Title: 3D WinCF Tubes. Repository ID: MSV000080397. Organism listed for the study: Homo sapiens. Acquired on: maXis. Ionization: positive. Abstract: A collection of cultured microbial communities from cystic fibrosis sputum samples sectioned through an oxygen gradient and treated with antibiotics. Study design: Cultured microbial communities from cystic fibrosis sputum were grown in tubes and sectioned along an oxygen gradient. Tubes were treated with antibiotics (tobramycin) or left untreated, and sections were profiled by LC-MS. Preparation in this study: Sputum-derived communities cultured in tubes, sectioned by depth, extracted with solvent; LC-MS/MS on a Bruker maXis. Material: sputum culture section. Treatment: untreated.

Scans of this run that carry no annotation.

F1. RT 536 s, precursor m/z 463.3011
463.2971, 100
351.1707, 64
332.1878, 17
259.2422, 16
203.1024, 15
161.1155, 15
89.0544, 14
327.9154, 14
215.1729, 13
333.1685, 13
374.0535, 13
94.0588, 13
199.0533, 12
241.0592, 12
225.0856, 12
183.0585, 12
230.0457, 12
363.2481, 12

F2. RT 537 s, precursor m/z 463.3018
463.3026, 100
352.1747, 38
351.1760, 34
333.1650, 24
97.0808, 18
257.1085, 16
168.9862, 14
171.0755, 14
225.1182, 14
138.8161, 14
225.0704, 14
239.0554, 13
199.0542, 13
221.0858, 13
101.0999, 12
176.0621, 12
177.1082, 12
461.3588, 12

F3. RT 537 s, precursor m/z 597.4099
292.1509, 100
274.1400, 51
246.1432, 45
293.1562, 25
256.1313, 24
310.1648, 22
366.2245, 19
247.1334, 17
228.1364, 17
275.1411, 14
148.0738, 12
334.1644, 10
200.1458, 10
540.4070, 10
101.0666, 10
229.1346, 9
254.1048, 8
367.2189, 8

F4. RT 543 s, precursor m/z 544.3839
225.0737, 100
207.0602, 62
179.0666, 40
133.0597, 39
226.0761, 28
189.0481, 28
161.0564, 17
264.1161, 15
135.0408, 15
123.0478, 12
111.0062, 11
156.0662, 11
99.0832, 11
158.1441, 10
418.2323, 10
432.2412, 10
177.0528, 10
184.0646, 10

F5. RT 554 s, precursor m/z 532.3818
213.0742, 100
251.1235, 36
269.1380, 30
267.1233, 29
423.2047, 23
475.2958, 22
149.0592, 21
193.0513, 21
214.0768, 20
197.0849, 17
456.4372, 17
211.0551, 15
499.1499, 15
137.0571, 15
183.0628, 15
100.1090, 14
106.0710, 14
176.0717, 14

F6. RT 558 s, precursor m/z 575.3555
575.3572, 100
251.0900, 38
463.2358, 20
573.4229, 18
464.2340, 16
205.0841, 16
351.0962, 14
269.1087, 14
206.0855, 9
272.1711, 9
230.0822, 8
256.2521, 8
254.2131, 8
465.2349, 8
133.0936, 8
141.0647, 8
264.2534, 8
320.1969, 8

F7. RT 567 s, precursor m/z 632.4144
632.4126, 100
251.0905, 67
293.1674, 39
572.3911, 32
233.0789, 26
308.1475, 25
269.1002, 23
205.0812, 19
570.3885, 19
574.3861, 18
252.0900, 17
184.0697, 15
520.2885, 15
630.4088, 15
381.2258, 14
464.2203, 14
209.0772, 14
266.1382, 14

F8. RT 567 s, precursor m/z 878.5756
471.2325, 100
527.2977, 52
415.1676, 51
581.2435, 38
472.2429, 38
675.3433, 36
529.3053, 36
604.5294, 32
416.1706, 32
583.3624, 31
528.2996, 27
563.2326, 25
619.2939, 24
184.0737, 24
584.3696, 23
638.3037, 23
283.9990, 23
809.5838, 22

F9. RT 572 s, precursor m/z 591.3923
591.3942, 100
478.2732, 49
366.1479, 27
419.2467, 26
574.4634, 24
199.1354, 21
312.3299, 21
322.1624, 19
479.2701, 18
480.2596, 18
280.2546, 18
309.1969, 18
146.0998, 18
243.1658, 18
133.0794, 17
260.1644, 16
103.0299, 16
205.0929, 16

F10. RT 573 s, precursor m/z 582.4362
238.1025, 100
139.1066, 28
265.2709, 25
239.1104, 25
121.0687, 23
580.3898, 22
283.2757, 21
256.1180, 19
203.0709, 18
101.0638, 18
178.1281, 18
269.1548, 18
181.0500, 17
264.2697, 16
184.0616, 16
208.0989, 15
292.1527, 15
411.2117, 15

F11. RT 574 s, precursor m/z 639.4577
280.1518, 100
320.1452, 70
262.1398, 39
234.1454, 37
256.1310, 24
264.2651, 20
274.1439, 20
302.1377, 18
321.1503, 16
246.1440, 16
176.1421, 12
263.1458, 12
278.1367, 12
235.1284, 11
228.1388, 11
292.1488, 10
340.1758, 10
200.1413, 9

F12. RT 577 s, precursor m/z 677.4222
677.4232, 100
617.3995, 38
505.2769, 20
279.0813, 18
551.3229, 17
618.4039, 12
280.0844, 11
664.4549, 11
674.4666, 10
607.3892, 10
533.4219, 8
565.2987, 8
281.0923, 8
675.4587, 7
495.2606, 7
261.0684, 6
566.2982, 6
506.2752, 6

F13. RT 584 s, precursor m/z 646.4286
646.4292, 100
223.0943, 31
280.1513, 24
644.4062, 21
586.4026, 20
587.4014, 19
234.1479, 19
264.2686, 19
281.1615, 18
584.3980, 16
526.3857, 16
216.1381, 15
474.2819, 15
262.1461, 12
534.3015, 12
263.1425, 12
300.1647, 11
319.1944, 10

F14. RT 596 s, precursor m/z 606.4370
258.1445, 100
336.1788, 83
276.1575, 82
606.4365, 79
434.2854, 77
322.1624, 66
277.1637, 65
190.1210, 59
494.3119, 46
235.1328, 44
259.1494, 37
304.1557, 34
435.2826, 32
364.1741, 30
337.1815, 29
264.2563, 25
216.1319, 22
448.3012, 21

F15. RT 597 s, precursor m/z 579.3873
579.3882, 100
577.3674, 43
465.2456, 15
242.2784, 11
517.3514, 10
576.4315, 9
225.0677, 8
411.2004, 8
118.0823, 8
333.2430, 7
576.7778, 7
165.1271, 7
466.2590, 7
576.5541, 7
208.0563, 7
577.5615, 7
133.0797, 7
251.2106, 7

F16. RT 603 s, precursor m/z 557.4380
557.4351, 100
555.5691, 18
237.1100, 11
208.1334, 8
269.1842, 8
400.7258, 8
554.4277, 8
215.9490, 8
419.2324, 8
265.2748, 8
280.2614, 8
307.1729, 8
118.9020, 7
177.1081, 7
555.3569, 7
264.1234, 7
311.2902, 7
211.1614, 7

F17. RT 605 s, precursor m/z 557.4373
557.4363, 100
554.5641, 6
197.0872, 4
555.3783, 4
236.1426, 4
443.2395, 4
237.1059, 4
190.1252, 4
356.2870, 4
305.1692, 3
194.1566, 3
241.1854, 3
238.1601, 3
444.3828, 3
536.4810, 3
545.3347, 3
324.2818, 3
351.3213, 3

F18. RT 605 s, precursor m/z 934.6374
527.2979, 100
693.3616, 83
581.2366, 64
471.2372, 64
749.4235, 58
637.2986, 56
415.1722, 49
528.3008, 41
731.4183, 41
694.3631, 41
750.4271, 35
638.3018, 33
675.3517, 30
472.2384, 21
582.2408, 20
563.2261, 19
583.3593, 19
639.4224, 18

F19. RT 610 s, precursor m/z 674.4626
674.4617, 100
239.0887, 58
294.1317, 58
335.2200, 51
611.4813, 23
297.0965, 23
257.0986, 20
671.4722, 20
477.3143, 20
391.2787, 19
361.2289, 19
255.0804, 19
421.2552, 18
672.4621, 18
671.4913, 17
235.0914, 16
392.2836, 15
614.4565, 14

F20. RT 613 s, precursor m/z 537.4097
537.4105, 100
255.1513, 14
211.0953, 14
264.2627, 14
131.0851, 13
369.7867, 13
153.0901, 13
135.1124, 13
283.2851, 12
535.3797, 12
281.2977, 11
319.8123, 11
195.1332, 11
438.2030, 11
389.3748, 10
126.9417, 10
180.0919, 10
256.2517, 10

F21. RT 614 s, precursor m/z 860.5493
860.5465, 100
378.1858, 18
801.5459, 18
184.0675, 18
857.5704, 17
379.1960, 16
332.1886, 15
856.5687, 15
415.1644, 15
576.4960, 12
789.5062, 12
210.1029, 12
275.1237, 12
205.2072, 11
313.2129, 11
444.1908, 10
409.2033, 10
856.6855, 10

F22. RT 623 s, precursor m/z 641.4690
264.2665, 100
124.0827, 44
252.2629, 42
265.2713, 25
282.2762, 22
603.6135, 17
602.5953, 17
113.1276, 14
123.1140, 14
253.3174, 14
109.0938, 14
207.1311, 14
430.3156, 14
638.5900, 13
505.4093, 13
196.1036, 12
221.1333, 12
253.2786, 12

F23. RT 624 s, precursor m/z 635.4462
635.4507, 100
633.4328, 82
264.2632, 39
252.2671, 38
521.3107, 28
282.2735, 21
523.3290, 21
602.5904, 20
632.6179, 20
265.2619, 20
283.2634, 16
522.3058, 14
184.0970, 14
173.1438, 13
242.1593, 13
303.2662, 13
311.3546, 13
363.1623, 13

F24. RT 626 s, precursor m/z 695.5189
320.1472, 100
321.1497, 17
302.1359, 16
274.1413, 14
394.2166, 8
256.1292, 7
292.1497, 7
692.4538, 7
376.2101, 6
693.4657, 5
275.1430, 5
322.1490, 5
359.2017, 4
506.3542, 4
257.1322, 4
285.1281, 3
187.0683, 3
303.1398, 3

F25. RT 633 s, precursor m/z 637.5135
264.2659, 100
265.2727, 32
276.1255, 29
620.5946, 24
634.5952, 24
283.2819, 23
311.2938, 18
163.0771, 17
102.0618, 16
377.2015, 16
220.1383, 16
111.1131, 15
372.2488, 15
268.2951, 15
101.0660, 14
277.1258, 14
590.5905, 14
224.1859, 14

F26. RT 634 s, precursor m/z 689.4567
689.4557, 100
687.5242, 29
686.4547, 28
101.0659, 26
263.1200, 24
687.5812, 21
253.0754, 19
177.1026, 18
310.1517, 18
292.3054, 17
687.4700, 16
265.1515, 16
307.1342, 16
327.1733, 16
686.6561, 16
124.1149, 16
549.4766, 16
685.5449, 16

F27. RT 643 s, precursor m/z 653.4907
653.4903, 100
264.2680, 36
267.0872, 27
651.4197, 24
282.2766, 21
252.2595, 18
285.0875, 18
56.9135, 18
117.0686, 17
419.2565, 17
250.0801, 16
470.2271, 16
627.2484, 14
434.3240, 14
149.1286, 14
195.0967, 14
587.4336, 14
151.1455, 13

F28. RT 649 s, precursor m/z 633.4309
633.4327, 100
521.3073, 48
631.5850, 18
523.3196, 16
213.0772, 15
152.0702, 13
241.0671, 12
456.3833, 12
585.3422, 12
101.0654, 12
283.2466, 11
149.0524, 11
79.0502, 11
371.2078, 11
409.1801, 10
250.2427, 10
506.4660, 10
630.5804, 10

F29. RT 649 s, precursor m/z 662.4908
662.4926, 100
184.0710, 33
550.3668, 31
552.3463, 30
660.6344, 19
264.2594, 17
438.2382, 15
265.2648, 13
495.2681, 10
440.2168, 10
660.4894, 10
118.0813, 10
123.0338, 9
252.2615, 9
380.1985, 9
551.3762, 9
306.1376, 9
549.3651, 9

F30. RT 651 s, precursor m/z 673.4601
673.4604, 100
561.3410, 23
418.3369, 13
671.4759, 13
87.0377, 11
177.0815, 11
323.2943, 10
214.1442, 10
219.1212, 10
315.3160, 10
487.3779, 10
563.3309, 9
218.0367, 9
529.4268, 9
155.1753, 9
250.1209, 9
527.3659, 9
95.0832, 9

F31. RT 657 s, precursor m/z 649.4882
264.2655, 100
286.1416, 89
304.1501, 47
406.2248, 46
378.2276, 40
647.4346, 35
190.1175, 29
490.3565, 28
350.1670, 25
235.0966, 24
226.1219, 23
649.4957, 22
265.2644, 22
205.0878, 20
287.1496, 18
322.1624, 18
286.2015, 17
462.2715, 17

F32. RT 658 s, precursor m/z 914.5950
914.5941, 100
378.1912, 23
420.1934, 14
438.2074, 13
857.5837, 11
379.1906, 11
332.1787, 10
402.1824, 10
854.5635, 10
294.1786, 9
360.1785, 9
912.6358, 9
201.1495, 9
582.3198, 8
675.5012, 8
721.5207, 8
604.4344, 8
229.9251, 8

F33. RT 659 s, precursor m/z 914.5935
914.5947, 100
378.1866, 22
351.1028, 19
379.2152, 14
125.0782, 14
474.2626, 13
725.5583, 13
261.1114, 12
707.3276, 12
399.1597, 12
650.4417, 12
263.0940, 11
119.0821, 11
475.2478, 11
328.1419, 11
333.0287, 11
476.2344, 11
490.3102, 11

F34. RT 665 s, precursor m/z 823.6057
374.1575, 100
448.2299, 53
334.1673, 52
353.1761, 39
295.1194, 37
352.1721, 32
392.1671, 31
504.2950, 25
464.2957, 24
820.5634, 23
820.5222, 23
335.1692, 22
332.1481, 20
634.4409, 20
821.5366, 19
356.1524, 18
284.1624, 17
346.1527, 17

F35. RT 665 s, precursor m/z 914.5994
914.5953, 100
911.6297, 75
351.1056, 58
912.6244, 52
407.1727, 49
780.5565, 43
379.1944, 42
316.1857, 41
418.1902, 39
438.2103, 38
311.1147, 34
101.0619, 32
360.1727, 31
439.2211, 30
422.2136, 29
852.6844, 27
438.2452, 27
679.4236, 27

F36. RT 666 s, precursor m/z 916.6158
916.6144, 100
914.6006, 41
913.6348, 24
850.6906, 21
351.1108, 21
261.1214, 19
131.1079, 18
780.5737, 16
383.1826, 15
460.2377, 15
643.3992, 15
307.1352, 14
115.1090, 14
379.2023, 14
417.2695, 14
364.1505, 14
418.1918, 13
857.6245, 13

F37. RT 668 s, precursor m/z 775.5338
775.5312, 100
184.0720, 61
641.5039, 32
773.6215, 31
773.5303, 22
152.1134, 20
309.2700, 17
757.5799, 17
183.0568, 16
191.1213, 16
149.0678, 16
637.5411, 15
125.0002, 15
215.1636, 15
370.3400, 15
176.1330, 15
597.4787, 14
216.0743, 14

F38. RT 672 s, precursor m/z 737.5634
308.1475, 100
251.0898, 84
306.1301, 61
181.0474, 56
735.4940, 53
184.0698, 45
269.0998, 44
302.1337, 40
404.2048, 37
240.1398, 34
309.1507, 28
280.0909, 27
253.0659, 26
348.1441, 25
734.4891, 24
288.1208, 22
258.1479, 21
278.1320, 20

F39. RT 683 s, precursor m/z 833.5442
295.1183, 100
833.5422, 75
346.1665, 73
364.1728, 68
830.5662, 51
830.6093, 44
277.1107, 35
831.5754, 27
476.2950, 25
631.6176, 24
249.1027, 22
318.1619, 22
829.5765, 22
168.0600, 17
328.1483, 17
339.1408, 17
661.4834, 17
472.2826, 17

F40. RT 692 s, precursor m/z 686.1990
429.0838, 100
221.0800, 80
359.0265, 80
355.0650, 74
239.0917, 50
430.0907, 38
147.0584, 36
356.0604, 36
361.0228, 33
225.0424, 31
281.0493, 31
119.0812, 28
299.0584, 27
149.0400, 26
207.0284, 25
619.5198, 25
285.0055, 24
431.0727, 22

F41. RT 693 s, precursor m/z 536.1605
299.0577, 100
147.0633, 42
281.0485, 38
326.9693, 32
300.0614, 26
149.0408, 25
282.2764, 24
301.0517, 22
345.9754, 22
359.0235, 21
225.0383, 20
239.0874, 19
250.2491, 18
416.0357, 18
223.0616, 17
283.0406, 17
415.0300, 16
177.1153, 16

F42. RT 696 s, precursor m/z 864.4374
864.4400, 100
861.5580, 38
119.0812, 34
429.2420, 24
204.1257, 23
206.9072, 22
320.1468, 22
725.5376, 18
149.0798, 18
258.2404, 17
428.2406, 17
686.4554, 17
135.1119, 16
331.8570, 16
377.1188, 16
862.5946, 16
135.0056, 16
207.9838, 15

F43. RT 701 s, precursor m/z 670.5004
670.5019, 100
558.3752, 29
446.2510, 12
264.2669, 6
276.1176, 5
337.2333, 5
265.1767, 5
221.0768, 5
206.1396, 5
265.2740, 4
631.6041, 4
316.1143, 4
277.1206, 4
559.3819, 4
278.1361, 4
428.2427, 4
446.0156, 4
667.5928, 4

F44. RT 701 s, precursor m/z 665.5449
276.1196, 100
204.1362, 75
294.1272, 33
264.2659, 29
277.1224, 28
282.2710, 20
662.4806, 17
663.4687, 17
252.2687, 17
174.1244, 17
121.0599, 16
248.1241, 14
266.1333, 13
663.4317, 13
150.0861, 13
225.0706, 12
663.4802, 12
137.8787, 11

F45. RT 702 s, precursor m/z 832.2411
355.0685, 100
356.0644, 53
239.0946, 46
359.0206, 29
221.0812, 29
299.0719, 27
295.0969, 20
357.0575, 20
503.1029, 19
429.0845, 19
828.7631, 15
221.1098, 14
416.0320, 14
221.1469, 13
207.0240, 13
828.6303, 13
787.1218, 13
264.2758, 12

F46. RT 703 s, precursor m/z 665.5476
276.1221, 100
204.1353, 88
264.2683, 36
277.1255, 22
248.1238, 16
202.1189, 15
294.1330, 13
558.3948, 11
147.1149, 10
177.1258, 10
663.4529, 9
282.2725, 8
358.1787, 8
160.0881, 8
232.1286, 8
662.4883, 8
121.8603, 8
135.0805, 8

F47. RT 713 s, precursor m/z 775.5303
775.5320, 100
391.2478, 30
184.0761, 24
265.0663, 24
773.5782, 20
308.0865, 18
597.4917, 18
721.4630, 17
716.4943, 15
285.0966, 15
373.0733, 14
294.1323, 14
146.9794, 14
204.1348, 14
679.0344, 14
151.1090, 13
341.1714, 13
106.9572, 13

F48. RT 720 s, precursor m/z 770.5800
627.5404, 100
307.0775, 98
325.0869, 73
381.1505, 62
263.0901, 46
437.2155, 41
120.9685, 40
267.0851, 40
628.5263, 36
261.0723, 36
335.1529, 35
341.1605, 33
215.0683, 31
629.5382, 31
184.0690, 30
219.0615, 29
341.2997, 29
164.0051, 28

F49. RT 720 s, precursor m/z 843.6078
843.6026, 100
794.4624, 18
164.0026, 17
150.9310, 16
493.1636, 16
307.0658, 15
254.2353, 15
779.4113, 15
209.9591, 14
466.2840, 14
723.4932, 14
252.2581, 14
291.0809, 14
799.4572, 14
367.2835, 13
782.6141, 13
313.2767, 13
775.6530, 13

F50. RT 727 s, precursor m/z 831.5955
831.5933, 100
309.0878, 17
355.0788, 17
829.5592, 17
687.5961, 17
212.7788, 16
688.6443, 16
769.4836, 16
327.0901, 16
829.6240, 16
153.1220, 15
290.0796, 15
576.5079, 15
701.5477, 15
115.0722, 15
262.0748, 15
489.2220, 14
761.4830, 14

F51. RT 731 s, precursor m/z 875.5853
875.5820, 100
872.6173, 40
873.6270, 23
323.1056, 19
815.5626, 12
324.1176, 11
816.5699, 8
277.1068, 7
305.1004, 7
247.0619, 5
379.1740, 5
511.3170, 5
812.5557, 5
872.7249, 4
299.1495, 4
397.1818, 4
325.1163, 4
592.3004, 4

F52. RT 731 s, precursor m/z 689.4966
689.4957, 100
687.6738, 16
577.3728, 16
306.3127, 15
686.4354, 15
241.0579, 15
578.3483, 15
102.0715, 14
289.1837, 13
252.8701, 12
149.0558, 12
452.6724, 12
560.4935, 12
530.3698, 12
686.5919, 12
687.6368, 12
218.9271, 11
187.1381, 11

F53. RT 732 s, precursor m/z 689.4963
689.4978, 100
577.3748, 13
578.3732, 11
315.1368, 8
687.5536, 7
465.2447, 7
281.1311, 6
168.0727, 6
239.0470, 6
221.0387, 5
323.2987, 5
448.3358, 5
503.4002, 5
207.2484, 5
207.0996, 5
223.9506, 5
184.0700, 5
319.2225, 5

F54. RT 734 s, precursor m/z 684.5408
239.0559, 100
177.0527, 50
240.0510, 45
257.0614, 42
313.1244, 35
295.1168, 28
253.1025, 25
149.0543, 24
425.2475, 22
315.1404, 18
193.0474, 17
239.0964, 16
524.4882, 16
221.0418, 14
222.9887, 14
241.0768, 14
125.0198, 14
100.9885, 14

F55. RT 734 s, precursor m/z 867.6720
323.1144, 100
380.1737, 42
436.2318, 36
362.1602, 31
379.1751, 24
305.1066, 21
509.3163, 18
378.1509, 17
492.2939, 16
341.1337, 15
554.4116, 15
176.0894, 15
335.1761, 14
810.6132, 14
364.1747, 14
434.2314, 14
108.9324, 14
435.2405, 14

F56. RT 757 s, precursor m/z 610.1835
355.0674, 100
285.0074, 43
356.0658, 38
221.0817, 34
239.0925, 30
357.0681, 24
281.0489, 24
147.0624, 23
266.9981, 21
299.0613, 20
149.0420, 18
287.0037, 17
282.0457, 15
400.9862, 15
264.2672, 14
167.0516, 14
286.0119, 13
419.9934, 13

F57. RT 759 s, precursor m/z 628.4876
560.4974, 100
561.5013, 33
560.5969, 9
213.1423, 9
357.0985, 7
427.3121, 7
340.3424, 7
355.2676, 7
184.0943, 7
184.8881, 7
113.1256, 6
555.4185, 6
625.5232, 6
237.1063, 6
380.3195, 6
620.9722, 6
382.9759, 5
415.8857, 5

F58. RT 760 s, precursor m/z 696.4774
560.5021, 100
561.5024, 47
694.6229, 24
562.5060, 22
253.0693, 19
89.0566, 11
561.5753, 11
510.4825, 9
430.8984, 9
235.0562, 9
360.1829, 9
160.0352, 9
693.5199, 9
425.2635, 8
159.9245, 8
394.2553, 8
182.1847, 8
310.1289, 8

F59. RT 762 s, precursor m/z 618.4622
560.5026, 100
561.5071, 23
420.0462, 18
419.6796, 16
562.5052, 15
594.3684, 14
286.3131, 14
542.5065, 14
148.1096, 13
360.0673, 12
616.4976, 12
149.0546, 12
178.9876, 12
435.2356, 12
434.3071, 12
615.4948, 12
301.0497, 11
123.0883, 11

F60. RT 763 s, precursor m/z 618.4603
560.5035, 100
561.5065, 45
560.3694, 14
560.6083, 13
615.5721, 13
467.3087, 12
575.6124, 12
562.4980, 11
361.3737, 11
313.3311, 11
615.4738, 10
601.6995, 10
80.9431, 9
340.3520, 9
555.5300, 9
573.3682, 9
74.8899, 9
175.9526, 9

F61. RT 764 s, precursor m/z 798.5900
798.5864, 100
560.5062, 60
264.2684, 49
602.5912, 35
181.0494, 25
561.5048, 23
620.5900, 21
282.2791, 20
179.0249, 18
604.6271, 18
331.1582, 17
686.4663, 16
421.2939, 16
338.3489, 16
363.2174, 16
614.4004, 15
755.2579, 15
155.9628, 15

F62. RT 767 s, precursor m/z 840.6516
297.0951, 100
279.0824, 57
409.2199, 25
280.0843, 19
207.0957, 15
781.5405, 14
337.1569, 14
261.0732, 12
298.0949, 12
704.5060, 10
539.3625, 10
651.4852, 10
336.1423, 9
235.0951, 9
217.0866, 9
80.9441, 8
71.0247, 8
381.2145, 8

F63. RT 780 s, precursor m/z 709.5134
607.3922, 100
551.3246, 76
663.4518, 72
495.2654, 62
552.3311, 61
664.4511, 58
608.3903, 29
496.2660, 21
609.4042, 19
639.5117, 17
705.5500, 16
553.3373, 14
572.5305, 12
665.4514, 12
545.9197, 11
281.1505, 11
706.5072, 11
95.0794, 10
